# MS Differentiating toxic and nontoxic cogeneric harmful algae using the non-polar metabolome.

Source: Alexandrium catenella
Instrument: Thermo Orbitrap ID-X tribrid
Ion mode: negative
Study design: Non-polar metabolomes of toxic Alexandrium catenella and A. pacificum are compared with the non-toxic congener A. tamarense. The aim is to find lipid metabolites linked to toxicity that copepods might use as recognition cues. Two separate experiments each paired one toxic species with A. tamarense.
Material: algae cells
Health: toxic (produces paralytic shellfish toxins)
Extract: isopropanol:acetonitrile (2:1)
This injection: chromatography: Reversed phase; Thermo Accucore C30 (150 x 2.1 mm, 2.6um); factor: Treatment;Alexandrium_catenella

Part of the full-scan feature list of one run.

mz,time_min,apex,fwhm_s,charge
1161.892,3.46,4.8e5,2,1
819.538,3.46,1.5e5,5,1
760.514,3.46,1.4e5,4,-
868.595,3.46,1.1e5,4,1
809.490,3.47,2.2e5,6,1
1636.015,3.47,1.9e5,4,-
590.445,3.47,1.3e5,6,-
1145.649,3.47,9.5e4,6,-
772.559,3.47,8.8e4,3,-
173.435,3.48,3.2e5,7,-
1732.038,3.48,3.2e5,4,-
835.569,3.48,2.9e5,4,1
759.491,3.48,2.2e5,5,-
771.546,3.48,2.1e5,5,-
1614.028,3.48,2.0e5,3,1
1537.049,3.48,1.4e5,4,1
763.466,3.48,1.3e5,4,1
870.519,3.48,1.3e5,4,-
760.482,3.48,1.3e5,4,-
1386.004,3.48,1.1e5,3,-
191.498,3.48,9.6e4,4,-
247.000,3.48,8.4e4,11,-
966.668,3.49,2.4e5,7,1
1145.683,3.49,1.6e5,5,1
231.932,3.49,1.4e5,8,-
812.485,3.49,1.1e5,5,-
646.445,3.49,9.8e4,6,-
813.481,3.50,3.9e5,5,1
173.436,3.50,3.3e5,7,-
1504.003,3.50,2.1e5,5,1
600.466,3.50,1.9e5,4,1
724.573,3.50,1.9e5,4,-
913.513,3.50,1.3e5,4,-
1445.059,3.50,8.7e4,3,1
1850.215,3.50,8.5e4,6,-
1653.990,3.50,8.3e4,5,-
748.514,3.51,5.3e5,6,1
869.516,3.51,5.0e5,5,-
1733.041,3.51,2.4e5,5,1
1553.956,3.51,1.8e5,5,1
753.979,3.51,1.0e5,6,-
777.249,3.51,8.9e4,4,-
1783.581,3.51,8.4e4,3,-
848.520,3.52,5.5e5,6,1
933.503,3.52,2.9e5,6,1
1513.997,3.52,2.9e5,3,1
717.495,3.52,2.8e5,11,1
730.475,3.52,1.9e5,3,-
1237.779,3.52,1.9e5,4,-
1191.772,3.52,1.5e5,3,1
168.836,3.52,1.0e5,6,-
1666.961,3.52,8.4e4,3,-
732.482,3.52,8.3e4,4,-
999.498,3.52,5.1e5,4,1
1027.566,3.52,4.0e5,3,1
819.527,3.52,3.4e5,4,-
1366.976,3.52,2.8e5,3,1
877.579,3.52,2.3e5,6,1
225.008,3.52,1.4e5,7,-
158.975,3.53,4.4e5,3,-
1843.139,3.53,3.4e5,3,1
851.564,3.53,1.6e5,3,1
1557.990,3.53,1.4e5,3,1
1942.165,3.53,1.1e5,2,-
1572.051,3.53,9.9e4,2,-
673.456,3.54,5.2e5,2,1
891.530,3.54,2.7e5,7,-
743.511,3.54,2.7e5,14,1
774.528,3.54,1.9e5,3,-
701.500,3.54,1.8e5,15,-
1842.136,3.54,1.7e5,3,-
737.405,3.54,1.6e5,5,-
739.500,3.54,1.4e5,4,-
549.433,3.54,1.1e5,4,-
1625.101,3.55,2.8e5,3,1
751.473,3.55,2.1e5,3,-
536.433,3.55,1.4e5,4,-
820.530,3.55,1.4e5,4,-
1725.134,3.55,1.0e5,3,1
625.422,3.56,2.3e5,4,1
933.539,3.56,1.5e5,3,1
1189.636,3.56,1.3e5,3,1
1075.642,3.56,1.1e5,4,-
666.495,3.56,1.1e5,4,-
1665.177,3.56,9.5e4,3,1
1651.117,3.56,9.3e4,2,1
1058.598,3.56,9.0e4,2,-
1495.059,3.56,8.9e4,2,1
869.543,3.57,3.8e5,3,1
1981.265,3.57,2.3e5,3,1
894.587,3.57,2.2e5,4,1
874.536,3.58,3.7e5,7,1
972.604,3.58,2.9e5,6,1
467.422,3.58,2.2e5,4,1
892.534,3.58,1.8e5,7,-
1764.236,3.58,1.6e5,4,1
1010.658,3.58,1.4e5,4,1
313.079,3.58,1.2e5,4,-
950.574,3.58,1.0e5,4,-
515.378,3.58,9.5e4,3,-
1497.100,3.58,9.3e4,4,1
1634.192,3.59,2.8e5,3,1
970.612,3.59,1.1e5,5,-
700.492,3.59,1.1e5,4,-
1851.225,3.59,9.8e4,4,1
764.545,3.59,9.2e4,5,-
766.524,3.60,2.7e5,5,1
1504.151,3.60,1.3e5,3,1
842.562,3.61,2.2e5,5,1
905.544,3.61,1.9e5,6,-
1741.140,3.61,1.4e5,3,1
933.580,3.61,1.0e5,3,-
221.118,3.61,8.7e4,20,-
963.549,3.61,8.2e4,8,-
817.514,3.62,3.0e5,6,1
1611.095,3.62,1.5e5,4,1
930.632,3.62,1.3e5,4,1
949.534,3.63,1.5e5,6,1
1656.178,3.63,9.5e4,2,1
999.498,3.64,2.9e5,6,1
985.509,3.64,2.0e5,4,-
906.547,3.64,1.3e5,5,-
1526.135,3.64,1.3e5,3,1
494.340,3.64,9.6e4,4,-
751.473,3.64,8.6e4,5,-
837.498,3.64,3.2e5,4,1
949.507,3.64,2.3e5,6,1
1633.079,3.64,2.1e5,3,1
696.542,3.64,1.9e5,4,1
813.549,3.64,1.8e5,4,1
804.584,3.64,1.8e5,4,1
759.482,3.64,1.5e5,3,-
922.595,3.64,1.1e5,2,2
883.489,3.64,1.0e5,4,1
764.530,3.64,9.4e4,3,-
818.506,3.64,8.8e4,4,-
786.530,3.65,5.3e5,5,1
777.489,3.65,2.4e5,6,-
826.533,3.65,2.1e5,4,1
1548.119,3.65,1.7e5,3,1
1521.073,3.65,8.2e4,4,-
368.999,3.65,8.2e4,14,-
433.263,3.66,1.7e5,3,-
907.535,3.66,1.6e5,4,1
538.347,3.66,1.4e5,3,-
1327.689,3.66,1.0e5,3,1
793.436,3.66,1.0e5,2,-
853.569,3.66,9.1e4,6,-
917.545,3.66,8.2e4,6,1
660.461,3.67,4.2e5,6,1
833.554,3.67,4.0e5,4,1
727.516,3.67,2.0e5,13,1
806.542,3.67,1.6e5,4,1
702.472,3.67,1.5e5,5,1
1213.694,3.67,8.6e4,3,-
779.543,3.67,8.5e4,4,-
835.569,3.68,5.3e5,4,1
723.465,3.68,3.5e5,3,1
662.500,3.68,1.8e5,6,1
1045.576,3.68,1.8e5,4,1
259.002,3.68,1.5e5,16,-
823.478,3.68,1.4e5,7,1
795.527,3.68,1.4e5,4,-
467.422,3.68,1.3e5,4,-
524.433,3.68,9.4e4,3,-
533.006,3.68,8.4e4,8,-
709.501,3.69,5.6e5,5,1
1093.303,3.69,2.5e5,3,1
897.589,3.69,2.4e5,4,1
455.422,3.69,1.9e5,3,-
159.975,3.69,1.6e5,6,-
913.498,3.69,1.5e5,3,1
823.569,3.69,1.2e5,4,1
308.998,3.69,1.2e5,13,-
683.485,3.69,1.1e5,5,-
387.026,3.69,1.0e5,13,-
1361.918,3.69,9.9e4,3,1
405.071,3.69,9.6e4,6,-
447.027,3.69,8.7e4,8,-
806.498,3.70,3.0e5,6,1
693.429,3.70,2.7e5,4,1
293.176,3.70,2.6e5,8,-
958.611,3.70,2.5e5,6,1
562.447,3.70,2.1e5,4,1
664.516,3.70,2.0e5,5,1
847.569,3.70,1.9e5,4,1
770.498,3.70,1.8e5,4,1
794.543,3.70,1.8e5,3,1
821.482,3.70,1.8e5,6,-
686.476,3.70,1.4e5,4,-
226.995,3.70,8.4e4,19,-
299.099,3.71,4.5e5,7,-
746.469,3.71,4.0e5,4,-
811.498,3.71,2.6e5,4,1
815.453,3.71,2.1e5,3,1
345.104,3.71,1.8e5,9,-
778.493,3.71,1.4e5,7,1
455.014,3.71,1.3e5,16,-
720.448,3.71,1.1e5,5,-
843.582,3.71,9.7e4,6,-
887.562,3.71,9.4e4,3,1
887.601,3.71,9.3e4,6,-
582.473,3.72,2.3e5,7,1
1239.652,3.72,2.0e5,4,1
1013.514,3.72,1.5e5,4,1
695.526,3.72,1.3e5,4,1
465.018,3.72,1.0e5,12,-
863.601,3.72,8.7e4,3,-
845.542,3.72,8.4e4,3,-
708.542,3.72,8.3e4,3,-
861.498,3.73,1.5e5,3,-
608.246,3.73,1.4e5,4,-
902.637,3.74,1.3e5,8,-
1027.566,3.74,1.3e5,4,1
423.007,3.74,1.1e5,12,-
626.482,3.74,9.8e4,5,-
781.503,3.74,9.6e4,3,-
991.604,3.74,9.3e4,4,-
903.596,3.75,1.4e5,4,-
809.498,3.75,1.2e5,4,-
906.632,3.75,1.2e5,3,-
719.483,3.76,4.9e5,4,1
1071.633,3.76,3.7e5,4,1
714.491,3.76,3.2e5,3,1
815.532,3.76,2.7e5,4,1
1009.611,3.76,2.3e5,4,1
1043.561,3.76,2.1e5,5,1
842.579,3.76,1.7e5,7,-
748.498,3.76,1.4e5,3,-
841.547,3.76,1.3e5,4,-
933.504,3.76,1.0e5,3,1
787.471,3.76,9.9e4,2,-
499.380,3.76,9.9e4,3,-
933.539,3.76,9.9e4,9,1
883.580,3.76,8.5e4,2,-
1303.999,3.76,4.2e5,3,1
1027.583,3.76,4.1e5,3,1
635.453,3.76,3.5e5,3,1
794.488,3.76,2.3e5,3,1
887.514,3.76,2.2e5,5,1
732.482,3.76,1.8e5,5,1
949.567,3.76,1.8e5,3,1
367.264,3.76,1.5e5,3,-
911.483,3.76,1.3e5,3,-
670.482,3.76,8.4e4,3,-
865.514,3.77,4.5e5,2,1
765.516,3.77,4.0e5,4,1
1566.092,3.77,3.3e5,3,1
880.599,3.77,1.8e5,13,-
1031.636,3.77,1.5e5,3,1
231.932,3.77,1.2e5,7,-
473.005,3.77,1.1e5,17,-
353.004,3.77,1.0e5,3,-
441.406,3.77,9.7e4,2,-
905.544,3.77,9.5e4,4,-
830.535,3.78,2.0e5,4,1
698.461,3.78,1.9e5,2,1
639.495,3.78,1.4e5,3,-
1759.193,3.79,4.2e5,3,1
1451.093,3.79,3.8e5,3,1
1097.649,3.79,2.9e5,4,1
667.469,3.80,1.4e5,3,-
1608.176,3.80,1.1e5,4,-
785.569,3.82,1.2e5,7,1
999.499,3.82,9.7e4,7,1
1619.124,3.82,8.2e4,4,1
719.495,3.83,4.7e5,6,1
851.623,3.83,1.1e5,7,-
1634.164,3.83,1.0e5,4,1
785.561,3.83,9.1e4,6,-
835.570,3.84,4.7e5,6,1
1712.180,3.84,1.4e5,7,-
1714.186,3.84,1.0e5,7,-
784.574,3.85,2.1e5,7,1
836.564,3.86,2.1e5,6,1
784.566,3.86,1.8e5,8,-
538.449,3.86,1.4e5,6,1
837.653,3.86,1.1e5,7,-
846.529,3.87,4.9e5,4,1
879.595,3.87,2.8e5,13,-
1713.183,3.87,1.5e5,8,-
1519.086,3.87,1.2e5,5,1
1544.162,3.88,1.5e5,4,1
898.562,3.88,9.1e4,5,-
1545.098,3.88,2.7e5,4,1
746.543,3.88,2.2e5,3,-
784.557,3.88,1.5e5,6,-
1670.208,3.88,1.5e5,4,1
1772.224,3.88,1.2e5,3,1
591.416,3.88,1.1e5,2,-
776.516,3.88,9.9e4,3,-
1506.075,3.89,9.9e4,3,1
586.328,3.89,9.5e4,6,-
795.519,3.90,1.9e5,4,-
808.559,3.90,1.9e5,5,1
639.495,3.91,4.5e5,4,1
983.503,3.91,3.9e5,5,1
1543.085,3.91,3.3e5,3,1
637.516,3.91,1.1e5,4,-
631.334,3.92,3.1e5,5,1
664.440,3.92,1.6e5,3,1
736.493,3.92,1.6e5,5,1
926.621,3.92,1.2e5,4,-
669.450,3.93,4.4e5,9,1
158.975,3.93,4.1e5,3,-
770.579,3.93,2.3e5,4,1
817.514,3.93,1.7e5,4,1
1615.128,3.93,1.6e5,3,1
796.522,3.93,1.6e5,5,1
749.481,3.93,1.0e5,3,1
515.016,3.93,9.7e4,11,-
793.514,3.94,3.4e5,4,1
469.402,3.94,1.3e5,3,-
710.431,3.94,1.2e5,2,-
861.517,3.94,1.2e5,5,-
862.627,3.94,1.0e5,3,-
811.478,3.95,5.5e5,3,1
1043.561,3.95,4.7e5,4,1
1123.664,3.95,4.6e5,4,1
795.527,3.95,4.3e5,5,1
788.545,3.95,3.2e5,4,1
644.489,3.95,2.8e5,3,1
929.525,3.95,2.2e5,3,1
1560.026,3.95,1.9e5,3,1
756.563,3.95,1.7e5,4,1
915.457,3.95,1.7e5,4,1
714.491,3.95,1.2e5,4,-
1074.593,3.95,1.1e5,4,1
586.424,3.95,1.1e5,2,-
332.998,3.95,9.6e4,13,-
650.373,3.95,9.4e4,2,-
772.530,3.96,4.4e5,7,-
1632.070,3.96,3.9e5,3,1
687.472,3.96,3.9e5,6,1
765.488,3.96,3.5e5,6,1
851.508,3.96,2.5e5,3,1
1780.146,3.96,1.7e5,4,1
951.507,3.96,8.7e4,6,1
1077.599,3.97,1.9e5,4,1
597.452,3.97,1.2e5,3,-
1107.318,3.97,1.0e5,4,1
351.008,3.97,8.4e4,10,-
665.511,3.97,8.4e4,5,-
1239.972,3.98,3.1e5,3,1
996.658,3.98,2.4e5,5,1
786.529,3.98,1.3e5,4,1
662.476,3.98,1.0e5,6,-
933.575,3.98,9.3e4,6,1
583.038,3.98,9.0e4,39,-
691.490,3.99,1.3e5,7,-
1592.076,3.99,1.0e5,3,1
981.487,4.00,2.7e5,5,1
811.514,4.00,2.2e5,4,1
883.848,4.00,4.2e5,4,1
712.492,4.00,3.8e5,5,1
486.428,4.00,3.6e5,4,1
159.975,4.00,2.7e5,6,-
864.546,4.00,1.3e5,4,-
156.981,4.00,1.2e5,6,-
935.520,4.00,1.1e5,4,-
769.547,4.00,1.1e5,4,1
218.989,4.00,9.1e4,44,-
988.520,4.01,2.4e5,4,1
889.530,4.01,2.4e5,4,1
1409.959,4.01,2.2e5,4,1
911.482,4.01,1.8e5,4,1
784.573,4.01,1.2e5,6,-
686.476,4.01,1.1e5,3,-
829.547,4.01,9.0e4,4,-
194.989,4.01,8.9e4,8,-
917.544,4.02,2.8e5,4,1
949.570,4.02,1.9e5,3,1
1035.627,4.02,1.7e5,4,1
937.587,4.02,9.1e4,11,1
966.668,4.02,8.3e4,7,1
649.449,4.03,1.8e5,4,1
914.598,4.03,1.4e5,3,-
773.533,4.03,1.2e5,6,-
792.286,4.03,1.0e5,4,-
596.489,4.03,8.8e4,6,-
889.578,4.04,2.7e5,3,1
1173.762,4.04,1.3e5,3,1
970.527,4.04,8.9e4,7,-
866.561,4.04,8.8e4,6,-
875.562,4.05,2.1e5,3,-
910.561,4.05,8.8e4,5,-
602.479,4.06,1.0e5,4,-
931.583,4.06,9.5e4,3,1
964.606,4.06,9.4e4,17,-
1221.783,4.07,1.8e5,4,1
1229.700,4.07,1.2e5,5,1
561.419,4.07,1.1e5,3,-
1603.097,4.07,9.9e4,8,-
335.013,4.07,8.3e4,34,-
796.594,4.08,2.4e5,4,1
700.477,4.08,2.0e5,8,1
649.480,4.08,1.2e5,6,-
988.710,4.08,1.2e5,5,1
549.527,4.09,2.4e5,5,1
1610.018,4.09,1.6e5,3,1
